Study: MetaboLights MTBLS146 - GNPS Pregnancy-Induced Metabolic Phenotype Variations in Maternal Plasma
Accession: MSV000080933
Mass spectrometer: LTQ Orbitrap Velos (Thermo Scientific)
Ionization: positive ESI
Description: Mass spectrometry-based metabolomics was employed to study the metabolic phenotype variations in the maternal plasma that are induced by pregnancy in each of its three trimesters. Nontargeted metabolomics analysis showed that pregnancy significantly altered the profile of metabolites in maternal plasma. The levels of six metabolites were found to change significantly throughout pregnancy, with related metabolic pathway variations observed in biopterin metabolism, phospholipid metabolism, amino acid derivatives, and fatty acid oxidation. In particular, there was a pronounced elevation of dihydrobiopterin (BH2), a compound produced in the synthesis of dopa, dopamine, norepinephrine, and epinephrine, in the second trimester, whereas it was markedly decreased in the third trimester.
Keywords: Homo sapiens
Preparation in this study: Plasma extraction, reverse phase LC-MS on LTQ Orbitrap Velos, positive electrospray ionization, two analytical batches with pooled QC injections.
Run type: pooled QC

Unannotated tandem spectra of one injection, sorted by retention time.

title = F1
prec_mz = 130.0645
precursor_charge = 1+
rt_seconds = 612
|Peak m/z|height %|
|:---|:---|
|84.087|100|
|74.026|42|
|87.041|29|
|112.092|20|
|88.115|18|
|85.048|8|
|103.136|7|
|97.068|3|

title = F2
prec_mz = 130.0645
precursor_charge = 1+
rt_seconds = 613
|Peak m/z|height %|
|:---|:---|
|84.099|100|
|74.063|37|
|112.135|24|
|87.057|24|
|98.075|9|
|101.135|7|
|99.037|7|
|103.129|7|
|97.127|3|

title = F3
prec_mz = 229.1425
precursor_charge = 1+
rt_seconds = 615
|Peak m/z|height %|
|:---|:---|
|211.127|100|
|147.037|47|
|129.101|38|
|193.115|11|
|197.095|8|
|111.028|6|
|187.150|4|
|201.162|4|
|155.110|3|

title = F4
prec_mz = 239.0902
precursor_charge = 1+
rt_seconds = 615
|Peak m/z|height %|
|:---|:---|
|179.065|100|
|221.083|82|
|193.073|56|

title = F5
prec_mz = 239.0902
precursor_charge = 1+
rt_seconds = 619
|Peak m/z|height %|
|:---|:---|
|179.085|100|
|221.079|84|
|193.091|60|

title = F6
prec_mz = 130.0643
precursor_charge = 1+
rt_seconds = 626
|Peak m/z|height %|
|:---|:---|
|84.108|100|
|86.091|24|
|87.015|24|
|113.137|21|
|100.123|8|
|101.058|6|
|114.058|5|
|99.098|4|

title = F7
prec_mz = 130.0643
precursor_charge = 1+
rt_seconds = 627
|Peak m/z|height %|
|:---|:---|
|84.121|100|
|102.124|46|
|112.055|32|
|87.070|26|
|98.129|19|
|86.120|14|
|85.121|12|
|116.090|4|
|71.077|3|

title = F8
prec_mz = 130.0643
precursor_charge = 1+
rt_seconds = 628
|Peak m/z|height %|
|:---|:---|
|87.050|100|
|86.110|36|
|85.094|25|
|116.102|11|

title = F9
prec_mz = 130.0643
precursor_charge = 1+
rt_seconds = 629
|Peak m/z|height %|
|:---|:---|
|84.109|100|
|87.111|21|
|86.030|9|
|85.091|7|
|99.110|7|

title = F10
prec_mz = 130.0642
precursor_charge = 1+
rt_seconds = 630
|Peak m/z|height %|
|:---|:---|
|84.081|100|
|87.053|21|
|112.100|18|
|86.115|7|
|99.110|6|
|110.078|4|

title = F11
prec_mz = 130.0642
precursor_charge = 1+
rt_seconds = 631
|Peak m/z|height %|
|:---|:---|
|84.101|100|
|87.071|19|
|85.064|6|
|71.092|3|

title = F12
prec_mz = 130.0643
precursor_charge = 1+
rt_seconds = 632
|Peak m/z|height %|
|:---|:---|
|84.062|100|
|102.077|61|
|112.114|30|
|87.029|28|
|74.051|22|
|88.114|20|
|98.111|16|
|113.128|9|

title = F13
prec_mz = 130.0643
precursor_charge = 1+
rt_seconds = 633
|Peak m/z|height %|
|:---|:---|
|84.096|100|
|102.132|38|
|87.096|24|
|98.136|12|
|113.045|9|
|56.017|5|
|101.066|5|
|56.990|3|
|103.141|3|

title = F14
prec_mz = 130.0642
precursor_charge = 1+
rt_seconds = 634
|Peak m/z|height %|
|:---|:---|
|102.140|100|
|86.986|58|
|86.080|28|
|98.003|18|
|99.130|17|
|85.070|12|
|107.078|5|

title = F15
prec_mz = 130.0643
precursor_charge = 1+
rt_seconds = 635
|Peak m/z|height %|
|:---|:---|
|87.055|100|
|86.123|71|
|99.130|34|
|58.045|23|
|82.098|7|
|101.108|7|
|103.108|7|
|68.057|6|

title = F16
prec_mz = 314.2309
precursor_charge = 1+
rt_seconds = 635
|Peak m/z|height %|
|:---|:---|
|255.212|100|
|153.152|19|
|135.161|12|

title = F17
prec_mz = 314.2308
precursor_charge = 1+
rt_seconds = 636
|Peak m/z|height %|
|:---|:---|
|255.212|100|
|153.115|18|
|135.113|11|
|171.144|3|

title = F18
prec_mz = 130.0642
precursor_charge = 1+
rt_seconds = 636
|Peak m/z|height %|
|:---|:---|
|84.079|100|
|102.100|28|
|87.046|26|
|113.107|15|
|112.150|15|
|86.114|8|
|101.087|4|
|99.110|4|
|85.038|4|

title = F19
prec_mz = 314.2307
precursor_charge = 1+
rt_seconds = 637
|Peak m/z|height %|
|:---|:---|
|255.210|100|
|153.147|21|
|135.121|12|

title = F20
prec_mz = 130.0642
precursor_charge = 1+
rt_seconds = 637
|Peak m/z|height %|
|:---|:---|
|84.072|100|
|87.082|56|
|100.114|8|
|85.103|7|
|101.126|4|
|56.044|3|

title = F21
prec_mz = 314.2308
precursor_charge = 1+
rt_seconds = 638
|Peak m/z|height %|
|:---|:---|
|255.201|100|
|153.127|19|
|135.112|10|

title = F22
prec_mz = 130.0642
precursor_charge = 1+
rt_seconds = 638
|Peak m/z|height %|
|:---|:---|
|84.064|100|
|87.075|32|
|98.125|20|
|113.043|12|
|99.103|9|
|103.139|4|

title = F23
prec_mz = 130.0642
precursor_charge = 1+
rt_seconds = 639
|Peak m/z|height %|
|:---|:---|
|84.076|100|
|86.981|25|
|99.136|19|
|112.100|11|
|113.148|10|
|85.106|5|

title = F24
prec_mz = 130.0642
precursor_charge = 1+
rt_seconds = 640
|Peak m/z|height %|
|:---|:---|
|84.093|100|
|86.990|41|
|74.074|15|
|70.065|11|
|86.073|11|
|85.058|9|
|113.147|9|
|99.062|7|
|101.117|6|
|103.081|4|

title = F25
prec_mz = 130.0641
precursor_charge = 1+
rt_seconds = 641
|Peak m/z|height %|
|:---|:---|
|87.071|100|
|102.117|84|
|113.125|35|
|100.113|15|
|101.116|8|
|97.061|8|
|113.998|4|
|115.075|3|

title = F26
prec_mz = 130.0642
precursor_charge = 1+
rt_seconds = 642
|Peak m/z|height %|
|:---|:---|
|84.046|100|
|87.002|39|
|102.079|35|
|112.097|19|
|86.083|16|
|88.096|14|
|113.099|10|
|99.123|7|
|97.050|4|

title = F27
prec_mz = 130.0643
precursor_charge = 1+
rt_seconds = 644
|Peak m/z|height %|
|:---|:---|
|84.101|100|
|87.034|38|
|112.148|15|
|86.109|14|
|99.043|13|
|98.111|10|
|85.028|6|

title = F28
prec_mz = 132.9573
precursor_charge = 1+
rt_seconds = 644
|Peak m/z|height %|
|:---|:---|
|105.111|100|
|88.994|88|
|101.108|74|
|87.105|9|
|86.105|7|
|88.080|4|

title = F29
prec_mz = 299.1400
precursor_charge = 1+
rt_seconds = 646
|Peak m/z|height %|
|:---|:---|
|271.231|100|
|284.199|27|
|240.205|19|
|239.191|17|
|282.207|16|
|254.212|16|
|257.226|15|
|255.198|14|
|281.245|11|
|226.175|10|

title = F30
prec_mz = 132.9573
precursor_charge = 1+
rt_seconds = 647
|Peak m/z|height %|
|:---|:---|
|105.081|100|
|88.962|80|
|101.057|66|
|87.090|10|
|88.077|6|
